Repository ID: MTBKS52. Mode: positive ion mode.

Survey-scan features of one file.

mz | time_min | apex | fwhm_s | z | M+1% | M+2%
193.927 | 18.67 | 1.2e1 | 8 | - | - | -
163.949 | 18.68 | 1.2e1 | 5 | - | - | -
125.970 | 18.68 | 6.1e0 | 5 | - | - | -
102.098 | 18.68 | 5.1e0 | 4 | - | - | -
236.943 | 18.69 | 7.1e0 | 3 | - | - | -
129.040 | 18.70 | 3.0e0 | 4 | - | - | -
143.965 | 18.71 | 3.2e1 | 9 | - | - | -
258.888 | 18.74 | 3.0e1 | 4 | - | - | -
161.965 | 18.74 | 2.0e0 | 6 | - | - | -
100.935 | 18.75 | 1.4e1 | 12 | - | - | -
179.068 | 18.75 | 4.1e0 | 5 | - | - | -
157.028 | 18.75 | 2.0e0 | 4 | - | - | -
156.966 | 18.76 | 6.1e0 | 4 | - | - | -
140.996 | 18.76 | 6.1e0 | 5 | - | - | -
118.947 | 18.77 | 3.7e1 | 28 | - | - | -
107.955 | 18.77 | 1.2e1 | 11 | - | - | -
102.014 | 18.77 | 5.8e0 | 7 | - | - | -
310.864 | 18.77 | 2.0e0 | 4 | - | - | -
149.953 | 18.78 | 5.1e0 | 6 | - | - | -
124.963 | 18.79 | 4.1e0 | 4 | - | - | -
258.894 | 18.80 | 2.4e1 | 3 | - | - | -
306.893 | 18.81 | 3.0e0 | 3 | - | - | -
171.157 | 18.81 | 3.0e0 | 5 | - | - | -
154.970 | 18.82 | 1.1e1 | 6 | - | - | -
111.021 | 18.82 | 4.1e0 | 3 | - | - | -
135.947 | 18.82 | 2.0e1 | 10 | - | - | -
117.935 | 18.83 | 3.2e1 | 5 | - | - | -
303.888 | 18.83 | 7.1e0 | 6 | - | - | -
236.949 | 18.84 | 7.1e0 | 2 | - | - | -
291.865 | 18.84 | 5.1e0 | 3 | - | - | -
453.779 | 18.85 | 9.1e0 | 3 | - | - | -
141.003 | 18.86 | 6.1e0 | 4 | - | - | -
125.973 | 18.87 | 5.1e0 | 2 | - | - | -
408.797 | 18.87 | 1.2e1 | 6 | - | - | -
159.967 | 18.88 | 1.2e1 | 4 | - | - | -
273.882 | 18.88 | 2.0e0 | 4 | - | - | -
263.860 | 18.89 | 1.1e1 | 3 | - | - | -
143.964 | 18.91 | 2.6e1 | 4 | - | - | -
115.963 | 18.91 | 8.1e0 | 6 | - | - | -
259.891 | 18.91 | 4.1e0 | 4 | - | - | -
409.814 | 18.91 | 3.0e0 | 3 | - | - | -
142.962 | 18.92 | 3.1e1 | 6 | - | - | -
275.898 | 18.94 | 6.1e0 | 7 | - | - | -
310.846 | 18.95 | 2.0e0 | 4 | - | - | -
118.942 | 18.96 | 3.3e1 | 6 | - | - | -
186.962 | 18.97 | 3.5e1 | 9 | - | - | -
128.953 | 18.97 | 3.1e1 | 4 | - | - | -
158.012 | 18.97 | 5.5e0 | 3 | - | - | -
258.897 | 18.98 | 1.7e1 | 5 | - | - | -
246.873 | 18.98 | 1.6e1 | 5 | - | - | -
163.944 | 18.98 | 1.6e1 | 5 | - | - | -
126.969 | 18.98 | 6.1e0 | 2 | - | - | -
143.963 | 18.99 | 3.4e1 | 11 | - | - | -
135.946 | 19.01 | 2.2e1 | 6 | - | - | -
281.061 | 19.01 | 4.1e0 | 3 | - | - | -
263.875 | 19.02 | 1.2e1 | 4 | - | - | -
158.006 | 19.02 | 7.1e0 | 4 | - | - | -
363.802 | 19.02 | 7.1e0 | 4 | - | - | -
142.965 | 19.03 | 2.1e1 | 5 | - | - | -
105.936 | 19.04 | 3.0e0 | 3 | - | - | -
258.889 | 19.04 | 1.7e1 | 5 | - | - | -
242.901 | 19.04 | 3.0e0 | 6 | - | - | -
100.932 | 19.06 | 8.5e0 | 4 | - | - | -
414.741 | 19.06 | 3.0e0 | 4 | - | - | -
128.952 | 19.07 | 3.5e1 | 8 | - | - | -
108.966 | 19.08 | 2.0e0 | 4 | - | - | -
107.954 | 19.09 | 1.9e1 | 10 | - | - | -
159.963 | 19.09 | 1.2e1 | 5 | - | - | -
146.939 | 19.11 | 1.7e1 | 4 | - | - | -
115.966 | 19.11 | 6.1e0 | 3 | - | - | -
303.904 | 19.11 | 5.1e0 | 4 | - | - | -
100.926 | 19.12 | 5.1e0 | 5 | - | - | -
102.093 | 19.12 | 4.1e0 | 4 | - | - | -
129.948 | 19.12 | 3.0e0 | 10 | - | - | -
108.966 | 19.12 | 2.0e0 | 4 | - | - | -
193.925 | 19.13 | 8.1e0 | 4 | - | - | -
182.963 | 19.14 | 1.2e1 | 4 | - | - | -
111.033 | 19.14 | 6.1e0 | 5 | - | - | -
117.939 | 19.14 | 3.4e1 | 15 | - | - | -
258.891 | 19.15 | 1.3e1 | 5 | - | - | -
186.961 | 19.16 | 2.8e1 | 15 | - | - | -
179.065 | 19.16 | 4.1e0 | 4 | - | - | -
146.943 | 19.17 | 2.1e1 | 3 | - | - | -
128.955 | 19.18 | 3.7e1 | 10 | - | - | -
117.935 | 19.19 | 3.3e1 | 6 | - | - | -
142.961 | 19.19 | 1.5e1 | 4 | - | - | -
100.936 | 19.19 | 8.7e0 | 5 | - | - | -
149.022 | 19.19 | 4.1e0 | 5 | - | - | -
139.966 | 19.20 | 1.9e1 | 12 | - | - | -
130.968 | 19.20 | 3.2e1 | 12 | - | - | -
101.972 | 19.21 | 6.1e0 | 7 | - | - | -
163.944 | 19.24 | 2.0e1 | 6 | - | - | -
115.972 | 19.25 | 3.0e0 | 5 | - | - | -
143.964 | 19.26 | 2.4e1 | 12 | - | - | -
131.973 | 19.26 | 5.4e0 | 5 | - | - | -
154.968 | 19.27 | 7.1e0 | 8 | - | - | -
125.961 | 19.27 | 3.0e0 | 3 | - | - | -
217.859 | 19.27 | 3.0e0 | 6 | - | - | -
117.941 | 19.28 | 2.5e1 | 4 | - | - | -
163.939 | 19.28 | 1.5e1 | 2 | - | - | -
115.972 | 19.28 | 3.0e0 | 5 | - | - | -
126.963 | 19.29 | 4.1e0 | 7 | - | - | -
105.959 | 19.30 | 2.0e0 | 4 | - | - | -
128.953 | 19.31 | 3.5e1 | 9 | - | - | -
114.969 | 19.32 | 1.1e1 | 6 | - | - | -
154.995 | 19.32 | 5.1e0 | 3 | - | - | -
130.966 | 19.35 | 2.9e1 | 11 | - | - | -
143.959 | 19.35 | 2.5e1 | 7 | - | - | -
111.967 | 19.35 | 3.0e0 | 6 | - | - | -
140.962 | 19.35 | 2.0e0 | 4 | - | - | -
146.943 | 19.36 | 1.6e1 | 3 | - | - | -
105.936 | 19.37 | 6.9e0 | 3 | - | - | -
118.946 | 19.38 | 2.8e1 | 6 | - | - | -
130.969 | 19.39 | 2.7e1 | 5 | - | - | -
102.090 | 19.41 | 7.1e0 | 3 | - | - | -
112.962 | 19.42 | 6.1e0 | 4 | - | - | -
135.948 | 19.42 | 3.1e1 | 22 | - | - | -
235.878 | 19.44 | 3.0e0 | 3 | - | - | -
